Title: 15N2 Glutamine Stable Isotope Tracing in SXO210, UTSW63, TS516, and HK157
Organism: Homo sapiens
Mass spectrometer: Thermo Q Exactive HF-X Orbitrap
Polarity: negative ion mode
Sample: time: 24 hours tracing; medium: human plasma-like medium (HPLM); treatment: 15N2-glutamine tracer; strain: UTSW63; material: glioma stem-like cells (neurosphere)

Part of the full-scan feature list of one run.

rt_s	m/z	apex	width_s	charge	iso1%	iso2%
774	293.942	4.4e4	25	-	-	-
775	128.010	1.3e5	6	-	-	-
775	309.170	4.4e4	143	-	-	-
778	136.943	3.9e5	35	-	-	-
779	156.991	7.7e5	9	-	-	-
779	227.913	8.6e4	30	-	-	-
780	76.970	1.1e5	7	-	-	-
780	288.909	6.5e4	90	-	-	-
781	110.940	2.3e5	41	-	-	-
782	224.827	5.9e4	23	-	-	-
783	135.945	6.9e5	7	-	-	-
785	309.916	5.5e4	26	-	-	-
785	310.902	4.5e4	18	-	-	-
786	136.015	6.7e5	98	-	-	-
786	510.876	5.3e4	48	-	-	-
786	412.862	5.2e4	53	-	-	-
787	194.956	4.2e4	40	-	-	-
788	76.970	1.3e5	11	-	-	-
790	140.986	5.4e4	26	-	-	-
792	119.059	5.2e4	65	-	-	-
793	169.030	3.9e4	53	-	-	-
795	87.045	5.4e5	5	-	-	-
797	76.970	1.4e5	48	-	-	-
800	157.006	4.1e4	56	-	-	-
802	135.945	6.7e5	20	-	-	-
803	216.036	6.3e4	41	-	-	-
804	162.982	5.7e4	26	-	-	-
806	173.104	4.9e5	22	1	9	-
806	131.082	1.4e5	20	-	-	-
806	158.989	6.6e4	155	-	-	-
807	255.107	1.2e5	23	-	-	-
807	234.872	4.1e4	54	-	-	-
807	168.949	4.0e4	42	-	-	-
808	238.891	1.7e5	12	-	-	-
809	174.962	4.3e4	91	-	-	-
811	556.869	6.6e4	93	-	-	-
811	141.048	5.2e4	53	-	-	-
811	260.873	4.0e4	7	-	-	-
811	73.041	3.9e4	65	-	-	-
813	356.897	4.8e4	16	-	-	-
814	237.124	4.2e4	26	-	-	-
816	194.909	4.9e4	23	-	-	-
817	94.993	4.5e5	97	-	-	-
817	178.972	5.1e4	74	-	-	-
817	157.062	4.0e4	19	-	-	-
818	137.035	3.9e4	56	-	-	-
818	158.924	3.9e4	18	-	-	-
820	121.031	1.3e5	182	-	-	-
820	224.827	5.8e4	37	-	-	-
820	96.977	4.0e4	67	-	-	-
820	194.957	3.9e4	25	-	-	-
821	209.934	6.4e4	125	-	-	-
821	236.105	4.3e4	247	-	-	-
822	194.909	4.8e4	30	-	-	-
823	141.013	4.2e4	215	-	-	-
824	250.947	5.5e5	163	-	-	-
824	154.959	2.6e5	124	-	-	-
824	142.020	1.4e5	254	-	-	-
824	330.921	1.3e5	125	-	-	-
825	310.914	2.7e5	162	-	-	-
825	330.929	4.0e4	23	-	-	-
827	94.993	5.7e5	42	-	-	-
827	126.934	4.0e4	22	-	-	-
829	396.889	5.8e4	129	-	-	-
831	232.937	1.4e5	158	-	-	-
831	474.866	8.3e4	111	-	-	-
831	430.860	5.6e4	51	-	-	-
832	392.917	1.0e5	98	-	-	-
834	146.966	4.3e4	76	-	-	-
836	135.945	7.1e5	30	-	-	-
837	140.986	5.0e4	27	-	-	-
839	223.020	1.1e5	247	-	-	-
839	370.935	6.8e4	92	-	-	-
841	448.871	4.5e4	79	-	-	-
841	234.999	4.3e4	53	-	-	-
842	252.944	4.7e4	102	-	-	-
843	217.029	2.1e5	33	-	-	-
843	299.002	6.4e4	131	-	-	-
843	179.009	4.9e4	40	-	-	-
844	101.024	3.7e5	142	-	-	-
844	490.840	7.5e4	63	-	-	-
844	137.035	4.2e4	15	-	-	-
845	76.970	1.1e5	28	-	-	-
846	292.904	6.2e4	77	-	-	-
846	454.873	4.7e4	13	-	-	-
846	169.030	4.2e4	66	-	-	-
848	550.861	4.7e4	97	-	-	-
849	156.991	7.9e5	82	-	-	-
849	334.968	4.9e4	65	-	-	-
850	407.901	2.5e5	139	-	-	-
850	140.986	6.2e4	7	-	-	-
850	154.966	4.1e4	68	-	-	-
850	196.904	4.0e4	15	-	-	-
851	135.945	6.7e5	7	-	-	-
851	124.040	1.6e5	380	-	-	-
851	572.843	8.5e4	88	-	-	-
851	410.928	7.3e4	30	-	-	-
852	371.880	4.7e4	72	-	-	-
852	332.950	4.5e4	127	-	-	-
852	179.058	3.8e4	22	-	-	-
853	119.059	5.6e4	66	-	-	-
855	196.970	1.2e5	121	-	-	-
855	180.017	1.2e5	111	-	-	-
855	120.972	6.8e4	97	-	-	-
856	434.928	5.6e4	88	-	-	-
856	194.909	4.5e4	15	-	-	-
856	214.926	4.2e4	21	-	-	-
856	408.906	4.1e4	82	-	-	-
858	274.947	6.5e4	122	-	-	-
858	224.827	5.2e4	38	-	-	-
859	135.945	6.8e5	14	-	-	-
859	292.958	2.3e5	140	-	-	-
859	352.925	1.1e5	93	-	-	-
859	263.035	6.2e4	53	-	-	-
859	135.045	4.7e4	26	-	-	-
860	256.991	3.4e5	147	-	-	-
860	238.993	5.4e4	101	-	-	-
862	201.025	2.5e5	399	-	-	-
862	128.010	1.5e5	95	-	-	-
862	141.048	5.4e4	15	-	-	-
862	294.993	4.0e4	25	-	-	-
865	155.004	7.2e4	20	-	-	-
865	438.899	6.5e4	78	-	-	-
865	178.972	4.1e4	9	-	-	-
866	370.881	2.3e5	181	-	-	-
866	470.894	9.5e4	157	-	-	-
866	389.891	5.7e4	123	-	-	-
868	99.006	5.3e5	16	-	-	-
868	181.018	4.0e4	48	-	-	-
869	166.054	2.5e5	136	-	-	-
869	526.848	4.3e4	102	-	-	-
870	135.945	7.0e5	5	-	-	-
870	214.981	4.6e5	143	-	-	-
870	172.970	4.0e5	143	-	-	-
872	239.059	7.8e4	5	-	-	-
875	169.030	1.1e5	5	-	-	-
879	168.947	2.6e5	6	-	-	-
879	87.045	2.6e5	7	-	-	-
879	384.827	1.5e5	6	-	-	-
879	168.975	5.4e4	9	-	-	-
883	94.980	3.9e5	7	-	-	-
883	76.988	3.0e5	16	-	-	-
883	384.956	2.7e5	11	-	-	-
883	169.001	8.8e4	6	-	-	-
883	149.009	7.4e4	13	-	-	-
883	334.974	6.1e4	13	-	-	-
883	85.004	5.9e4	13	-	-	-
883	168.977	5.2e4	9	-	-	-
883	238.991	4.0e4	8	-	-	-
884	169.028	2.8e5	7	1	6	-
884	168.983	2.1e5	13	-	-	-
884	224.828	5.5e4	10	-	-	-
885	168.948	3.8e5	5	-	-	-
887	126.017	2.4e5	5	-	-	-
887	384.949	4.1e4	17	-	-	-
888	169.001	9.7e4	8	-	-	-
888	168.978	6.9e4	5	-	-	-
890	168.985	3.2e5	16	-	-	-
890	384.832	2.9e5	12	-	-	-
890	384.957	2.9e5	23	-	-	-
890	197.058	6.9e4	12	-	-	-
892	94.980	8.2e5	8	-	-	-
897	76.988	6.5e5	11	-	-	-
897	75.009	3.9e5	4	-	-	-
897	72.993	9.5e4	5	-	-	-
897	116.997	7.9e4	26	-	-	-
898	111.006	5.1e4	18	-	-	-
899	169.029	5.8e5	5	-	-	-
899	168.985	5.5e5	14	-	-	-
899	270.078	1.6e5	20	-	-	-
899	78.919	9.4e4	15	-	-	-
899	197.058	6.6e4	15	-	-	-
899	384.998	5.1e4	25	-	-	-
899	225.032	4.5e4	11	-	-	-
899	238.080	3.8e4	12	-	-	-
900	385.108	3.3e5	8	1	8	-
900	165.986	2.9e5	26	-	-	-
900	384.827	2.7e5	15	1	13	-
900	297.047	1.5e5	14	-	-	-
900	402.084	1.3e5	16	-	-	-
900	169.000	1.3e5	7	-	-	-
900	168.976	8.6e4	26	-	-	-
900	362.969	8.0e4	27	-	-	-
900	385.013	7.2e4	9	-	-	-
900	371.065	5.2e4	14	-	-	-
900	384.946	5.2e4	12	-	-	-
900	314.078	4.9e4	16	-	-	-
900	239.127	4.1e4	25	-	-	-
901	196.059	6.3e5	18	1	5	7
901	384.957	3.2e5	42	-	-	-
901	385.112	3.1e5	12	1	9	-
901	73.017	8.3e4	15	-	-	-
901	85.004	7.7e4	15	-	-	-
901	224.829	4.6e4	9	-	-	-
901	356.979	4.1e4	18	-	-	-
903	224.028	6.0e5	16	-	-	-
903	240.059	5.7e5	26	-	-	-
903	165.040	4.5e5	12	-	-	-
903	384.832	3.9e5	14	1	6	-
903	91.022	2.4e5	26	-	-	-
